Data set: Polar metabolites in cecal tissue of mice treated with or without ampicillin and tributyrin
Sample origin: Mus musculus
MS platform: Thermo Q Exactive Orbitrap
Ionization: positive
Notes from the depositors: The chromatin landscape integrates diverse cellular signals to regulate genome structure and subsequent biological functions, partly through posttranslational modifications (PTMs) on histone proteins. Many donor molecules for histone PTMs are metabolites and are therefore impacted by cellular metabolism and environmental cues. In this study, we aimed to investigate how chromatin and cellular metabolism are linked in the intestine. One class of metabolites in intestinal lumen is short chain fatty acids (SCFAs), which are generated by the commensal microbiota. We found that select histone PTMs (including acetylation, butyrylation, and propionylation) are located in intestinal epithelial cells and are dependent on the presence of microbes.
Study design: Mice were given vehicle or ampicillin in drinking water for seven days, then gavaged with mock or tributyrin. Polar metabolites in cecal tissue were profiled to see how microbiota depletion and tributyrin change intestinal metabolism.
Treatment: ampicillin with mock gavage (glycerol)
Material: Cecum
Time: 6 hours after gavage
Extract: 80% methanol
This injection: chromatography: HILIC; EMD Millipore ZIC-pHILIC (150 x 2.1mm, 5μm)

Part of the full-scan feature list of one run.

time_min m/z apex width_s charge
10.29 487.179 4.7e6 13 1
10.32 104.053 1.3e6 6 -
10.35 294.154 5.0e6 28 -
10.41 178.134 1.3e7 13 1
10.41 108.081 5.4e6 11 1
10.42 471.137 1.4e6 21 1
10.44 204.123 7.4e6 8 -
10.44 123.055 1.2e6 76 -
10.44 146.118 1.2e6 8 -
10.44 144.982 1.1e6 38 -
10.47 104.070 2.1e7 51 1
10.47 212.095 1.5e7 100 1
10.47 189.123 9.9e6 17 1
10.51 150.058 1.1e8 17 1
10.51 156.072 1.7e7 17 -
10.51 133.032 1.3e7 17 1
10.51 104.053 9.9e6 17 1
10.51 282.119 5.2e6 17 1
10.51 138.048 1.7e6 17 -
10.51 109.063 1.4e6 17 -
10.51 102.055 1.1e6 15 -
10.54 188.070 4.7e6 17 1
10.57 205.097 1.5e7 17 1
10.57 166.072 1.4e6 17 -
10.66 148.133 2.5e6 12 1
10.70 115.123 1.2e6 27 -
10.76 130.086 2.6e7 15 1
10.76 198.124 1.3e7 17 1
10.76 84.081 9.5e5 15 1
10.79 148.097 3.7e6 17 1
10.79 213.123 9.7e5 50 1
10.82 74.096 5.7e6 12 1
10.92 160.097 4.3e6 15 1
10.92 59.060 1.2e6 65 -
10.95 87.092 1.9e6 10 -
10.99 116.070 3.7e8 23 1
10.99 118.086 6.3e7 23 1
10.99 122.084 2.9e7 21 -
10.99 72.081 9.4e6 23 1
10.99 100.112 4.3e6 33 -
